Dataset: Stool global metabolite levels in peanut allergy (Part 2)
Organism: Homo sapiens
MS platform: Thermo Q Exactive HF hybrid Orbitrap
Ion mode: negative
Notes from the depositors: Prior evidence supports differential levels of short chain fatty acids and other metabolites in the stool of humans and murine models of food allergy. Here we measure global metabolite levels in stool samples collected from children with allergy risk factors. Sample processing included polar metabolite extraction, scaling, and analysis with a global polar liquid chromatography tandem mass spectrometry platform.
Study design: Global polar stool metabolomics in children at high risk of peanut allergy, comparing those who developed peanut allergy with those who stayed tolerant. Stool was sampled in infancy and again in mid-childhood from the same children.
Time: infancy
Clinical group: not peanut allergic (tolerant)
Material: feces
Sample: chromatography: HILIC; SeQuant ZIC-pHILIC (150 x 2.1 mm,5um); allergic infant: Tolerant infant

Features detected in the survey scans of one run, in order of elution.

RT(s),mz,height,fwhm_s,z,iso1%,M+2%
739,71.0126,6.4e4,4,-,-,-
740,120.0258,1.2e5,10,-,-,-
740,213.0986,6.7e4,13,-,-,-
740,86.3756,5.2e4,12,-,-,-
740,107.8941,4.9e4,8,-,-,-
741,101.0598,2.0e5,35,-,-,-
741,174.1297,1.1e5,8,-,-,-
741,113.0236,1.0e5,22,-,-,-
741,117.2954,9.6e4,15,-,-,-
741,95.9790,8.5e4,11,-,-,-
741,314.0963,7.5e4,8,-,-,-
741,107.8925,6.3e4,8,-,-,-
741,86.3730,4.2e4,8,-,-,-
741,112.0393,4.2e4,12,-,-,-
741,96.2387,4.0e4,7,-,-,-
741,77.9512,3.9e4,9,-,-,-
741,70.7049,3.6e4,11,-,-,-
743,146.9970,2.2e5,15,-,-,-
743,147.0618,1.7e5,9,-,-,-
743,201.0008,1.1e5,11,-,-,-
744,176.0559,1.6e5,12,-,-,-
744,121.0285,1.6e5,29,-,-,-
744,103.0390,9.4e4,13,-,-,-
744,96.9761,7.3e4,6,-,-,-
744,459.1354,6.5e4,12,-,-,-
744,184.4971,6.1e4,6,-,-,-
744,107.8906,4.8e4,12,-,-,-
744,77.9496,3.6e4,12,-,-,-
745,123.9011,9.4e4,20,-,-,-
745,116.7421,8.7e4,13,-,-,-
745,223.0280,7.6e4,5,-,-,-
745,178.9933,3.8e4,15,-,-,-
745,96.2356,3.5e4,11,-,-,-
746,172.9760,1.4e5,13,-,-,-
746,80.0106,8.2e4,21,-,-,-
746,171.0406,7.4e4,16,-,-,-
746,128.0343,6.7e4,13,-,-,-
746,75.0076,6.2e4,5,-,-,-
746,243.0619,6.0e4,12,-,-,-
746,473.1503,5.9e4,4,-,-,-
748,335.1457,1.5e5,14,-,-,-
748,203.0666,1.4e5,17,-,-,-
748,122.0236,9.7e4,19,-,-,-
748,199.1699,8.2e4,11,-,-,-
748,191.0191,8.0e4,31,-,-,-
748,96.9765,6.0e4,23,-,-,-
748,115.0390,5.4e4,8,-,-,-
749,90.0266,6.7e4,9,-,-,-
749,244.1413,6.5e4,14,-,-,-
749,129.0549,5.8e4,16,-,-,-
749,119.0337,4.6e4,5,-,-,-
749,519.1566,4.5e4,26,-,-,-
749,193.0169,4.3e4,7,-,-,-
751,295.0668,2.5e5,14,1,8,-
751,189.0509,7.0e4,9,-,-,-
751,274.1041,6.6e4,13,-,-,-
751,113.0236,6.3e4,37,-,-,-
751,258.0383,5.1e4,10,-,-,-
751,317.1097,4.7e4,12,-,-,-
751,116.0343,4.7e4,11,-,-,-
751,98.9656,4.5e4,4,-,-,-
751,93.0002,4.3e4,42,-,-,-
751,647.2036,4.1e4,18,-,-,-
751,114.0549,3.7e4,10,-,-,-
751,124.0009,3.7e4,9,-,-,-
752,121.0286,1.3e5,30,-,-,-
752,159.0292,7.2e4,13,-,-,-
752,91.0388,6.1e4,5,-,-,-
752,517.1409,5.5e4,14,-,-,-
752,93.0176,3.6e4,10,-,-,-
752,347.1205,3.5e4,17,-,-,-
753,146.0453,7.8e4,25,-,-,-
753,365.1561,6.4e4,14,-,-,-
753,80.0108,5.9e4,10,-,-,-
753,131.0342,5.2e4,5,-,-,-
753,299.0982,4.8e4,25,-,-,-
753,505.1776,4.2e4,13,-,-,-
753,102.0552,3.5e4,42,-,-,-
754,216.1348,1.5e5,16,-,-,-
754,402.0886,4.3e4,24,-,-,-
754,105.9349,3.9e4,9,-,-,-
757,122.9667,4.7e4,11,-,-,-
757,116.0346,3.4e4,10,-,-,-
758,122.0240,8.3e4,10,-,-,-
758,159.0294,6.2e4,23,-,-,-
758,218.0124,5.7e4,13,-,-,-
758,308.0987,3.7e4,10,-,-,-
760,117.0413,2.7e5,8,1,4,-
760,167.9966,2.1e5,13,-,-,-
760,116.9961,1.4e5,5,-,-,-
760,313.1406,7.2e4,14,1,19,-
760,223.0457,7.1e4,14,-,-,-
760,268.0859,6.8e4,13,-,-,-
760,111.0191,6.4e4,24,-,-,-
760,419.1307,6.0e4,17,1,21,-
760,91.0389,5.4e4,11,-,-,-
760,333.0593,5.0e4,12,-,-,-
761,319.1146,1.3e5,12,1,14,-
761,182.0088,5.0e4,14,-,-,-
761,432.2098,4.2e4,17,-,-,-
